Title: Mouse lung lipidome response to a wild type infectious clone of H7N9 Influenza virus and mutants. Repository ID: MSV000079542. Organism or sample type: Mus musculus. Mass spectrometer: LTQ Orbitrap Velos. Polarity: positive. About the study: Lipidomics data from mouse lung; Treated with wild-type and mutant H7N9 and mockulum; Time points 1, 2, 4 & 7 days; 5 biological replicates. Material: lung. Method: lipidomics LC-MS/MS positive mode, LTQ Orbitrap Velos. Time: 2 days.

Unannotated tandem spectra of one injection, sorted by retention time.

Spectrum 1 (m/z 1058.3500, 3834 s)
981.2762 | 100
811.0671 | 19
355.0654 | 18
1040.4283 | 18
1022.1884 | 18
929.0439 | 17
981.9863 | 16
550.2455 | 14
997.7410 | 13
574.4485 | 12
996.1759 | 11
884.6261 | 10
237.1019 | 10
999.9048 | 10
797.9783 | 8
912.1370 | 8
252.0172 | 6
649.6260 | 6
869.1057 | 6
684.1632 | 3
812.0237 | 3

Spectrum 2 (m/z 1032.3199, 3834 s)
237.0789 | 100
239.0756 | 84
238.0798 | 46
240.0766 | 24
241.0716 | 8
313.0932 | 6
225.0615 | 5
312.0966 | 5
223.0629 | 5
723.0346 | 5
163.0602 | 4
311.0972 | 4
837.0679 | 4
501.8104 | 4
1017.2660 | 4
403.7727 | 4
659.9199 | 4
229.1334 | 4
978.2282 | 3
346.9293 | 3
231.7622 | 3
805.7310 | 3
727.4060 | 3
230.9958 | 3
238.2231 | 3
662.5128 | 3
928.3125 | 3
818.7408 | 3

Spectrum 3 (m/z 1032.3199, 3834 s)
983.1826 | 100
1032.3054 | 65
238.9809 | 4
981.4573 | 3
236.9808 | 3
652.6534 | 3
983.9424 | 2

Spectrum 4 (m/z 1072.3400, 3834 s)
995.2090 | 100
1053.9426 | 69
1023.3242 | 44
744.8140 | 36
429.2951 | 29
835.9357 | 27
430.1429 | 27
809.8029 | 23
972.9431 | 21
742.9049 | 21
788.1252 | 21
705.3824 | 19
747.6273 | 19
459.4543 | 19
709.6648 | 18
735.7213 | 18
1055.1775 | 17
831.6143 | 17
627.6747 | 16
832.3839 | 15
503.0276 | 15
947.2030 | 14
810.5536 | 13
897.5142 | 13
518.3772 | 13
981.1107 | 13
343.1573 | 12
979.9735 | 12
811.3898 | 12
963.2715 | 11
940.4713 | 11
1052.3036 | 10
371.1883 | 10
357.1374 | 9
505.2021 | 9
1016.9030 | 9

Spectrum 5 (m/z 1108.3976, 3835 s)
1091.9037 | 100
1048.8665 | 78
1074.4672 | 31
869.7888 | 25
1030.1333 | 24
1035.9949 | 24
982.3414 | 23
531.4211 | 23
721.8688 | 23
810.1290 | 20
885.5300 | 19
836.7227 | 19
644.6234 | 19
615.6500 | 19
1014.6541 | 19
835.8306 | 18
806.5231 | 18
887.7902 | 18
938.8657 | 17
972.8094 | 17
754.6033 | 17
960.9545 | 16
664.7628 | 16
562.6588 | 16
992.7267 | 16
613.6324 | 14
891.0812 | 13
549.4451 | 13
1035.0219 | 13
816.5211 | 13
808.5981 | 12
825.6493 | 12
1046.5289 | 12
1066.1162 | 12
777.6893 | 11
745.7023 | 11

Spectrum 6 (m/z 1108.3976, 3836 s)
1048.7153 | 100
835.7344 | 66
1090.0715 | 63
1049.8590 | 60
1091.0535 | 44
1064.9515 | 36
836.7377 | 29
1072.9948 | 28
1062.8488 | 27
834.8231 | 26
727.7197 | 22
1064.1484 | 22
959.0620 | 21
936.5588 | 21
781.8998 | 19
1079.0493 | 18
757.5774 | 18
853.9640 | 18
731.5302 | 17
441.3752 | 17
1004.4264 | 16
938.5857 | 16
973.5477 | 16
743.7267 | 16
806.6740 | 16
607.3939 | 16
1026.8202 | 16
715.0061 | 15
695.7885 | 15
920.0974 | 14
785.8188 | 14
373.2864 | 14
1020.0690 | 14
902.9637 | 14
670.6261 | 13
1078.2513 | 13

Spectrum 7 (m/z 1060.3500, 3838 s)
983.2623 | 100
999.9745 | 37
639.4866 | 36
1011.2520 | 34
982.5170 | 31
978.4948 | 22
465.3198 | 22
1001.7858 | 21
965.7921 | 19
942.0515 | 19
986.0314 | 18
867.8448 | 17
784.5464 | 16
937.0110 | 16
428.3803 | 15
651.6622 | 14
432.4227 | 14
944.6548 | 14
796.9764 | 13
794.8047 | 13
445.1666 | 13
1015.1458 | 12
969.1405 | 11
804.1322 | 11
970.4675 | 11
718.5432 | 10
1028.7242 | 10
1042.0387 | 9
429.2286 | 9
835.8082 | 9
561.3463 | 9
648.6106 | 9
879.4943 | 9
807.7946 | 9
995.9318 | 8
830.4674 | 8

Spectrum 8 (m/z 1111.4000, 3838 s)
1092.9838 | 100
780.5839 | 46
784.6694 | 46
914.5647 | 46
870.7323 | 45
855.6312 | 42
1051.8251 | 40
802.4281 | 38
1094.0627 | 36
744.5748 | 34
822.6073 | 32
856.4973 | 30
750.3904 | 27
477.3803 | 26
772.3214 | 25
838.8871 | 25
1050.7595 | 25
993.8546 | 23
812.7917 | 22
768.5587 | 22
972.0703 | 21
951.8228 | 20
770.8134 | 20
871.8977 | 19
1070.0791 | 18
797.5902 | 18
910.9451 | 18
422.2212 | 17
740.1450 | 17
1078.9182 | 16
841.5692 | 16
998.0680 | 16
673.5559 | 15
706.5844 | 15
1048.8184 | 15
854.5604 | 13

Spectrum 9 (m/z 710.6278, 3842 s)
665.5333 | 100
664.6042 | 12
577.5623 | 11
438.4430 | 8
693.7690 | 8
439.4538 | 7
692.7362 | 5
410.3983 | 4
437.4424 | 4
609.4471 | 4
549.6269 | 3
411.3415 | 3
647.4202 | 3
409.3515 | 3
576.6050 | 3

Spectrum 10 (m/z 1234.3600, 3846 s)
1185.2238 | 100
1199.3202 | 60
429.0634 | 43
1105.7864 | 31
1173.2876 | 29
503.1693 | 24
1184.0944 | 23
939.8894 | 21
920.3361 | 21
711.8153 | 20
1217.0959 | 19
923.7400 | 18
280.9239 | 17
1216.2754 | 16
922.9514 | 15
962.9052 | 14
642.6410 | 13
814.3612 | 10
371.2003 | 10
611.4683 | 10
1174.9193 | 8
693.6177 | 7
665.4069 | 6
1132.0966 | 5
828.7809 | 4
771.3049 | 4

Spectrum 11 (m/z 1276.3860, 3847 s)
1259.1335 | 100
1258.2434 | 90
1216.1216 | 58
1230.1416 | 47
1179.9897 | 47
1092.7328 | 46
685.2969 | 34
969.0173 | 34
326.9159 | 34
1223.1049 | 33
901.1992 | 33
1171.2838 | 28
875.7427 | 27
693.8350 | 27
1106.6975 | 24
969.7200 | 24
1086.7136 | 23
823.6583 | 23
727.7294 | 23
998.2854 | 23
811.8997 | 22
894.5236 | 22
1241.0059 | 19
1027.9447 | 19
874.7113 | 18
908.1378 | 18
577.1197 | 14
838.7849 | 14
476.9464 | 12
535.2433 | 11
551.1442 | 9
1228.5221 | 8
525.2013 | 7

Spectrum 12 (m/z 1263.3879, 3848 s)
429.1215 | 100
1187.4054 | 72
431.1241 | 68
340.9430 | 65
1201.3655 | 64
430.0895 | 61
355.1198 | 58
281.1006 | 53
343.1100 | 45
1186.2085 | 40
357.0569 | 37
503.1443 | 34
1204.1266 | 33
504.3293 | 27
283.0529 | 23
1200.5986 | 21
371.1501 | 21
1247.1560 | 17
356.0554 | 17
446.4401 | 15
495.5227 | 14
342.1290 | 14
281.9944 | 13
1079.1318 | 13
505.0526 | 12
372.7275 | 12
567.7737 | 11
726.3937 | 11
1133.9047 | 11
447.2523 | 10
417.0400 | 10
577.3530 | 10
266.9749 | 9
893.7384 | 9
1199.4121 | 9
445.2735 | 8
